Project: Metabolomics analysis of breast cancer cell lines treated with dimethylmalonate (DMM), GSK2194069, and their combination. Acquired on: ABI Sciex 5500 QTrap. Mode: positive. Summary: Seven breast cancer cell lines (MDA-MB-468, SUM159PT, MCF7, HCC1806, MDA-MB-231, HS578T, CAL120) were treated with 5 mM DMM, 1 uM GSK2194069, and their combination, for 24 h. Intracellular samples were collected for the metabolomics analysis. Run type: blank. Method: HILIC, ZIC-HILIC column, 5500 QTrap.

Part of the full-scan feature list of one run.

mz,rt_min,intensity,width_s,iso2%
69.070,4.02,9.0e2,2,-
86.096,4.09,1.4e3,7,-
69.070,4.12,1.2e3,4,-
86.096,4.51,1.9e3,4,-
69.070,4.53,1.1e3,5,-
76.039,7.34,2.0e4,75,-
90.055,7.35,1.8e5,20,-
122.027,7.52,5.2e4,32,-
60.080,9.12,8.0e2,11,-
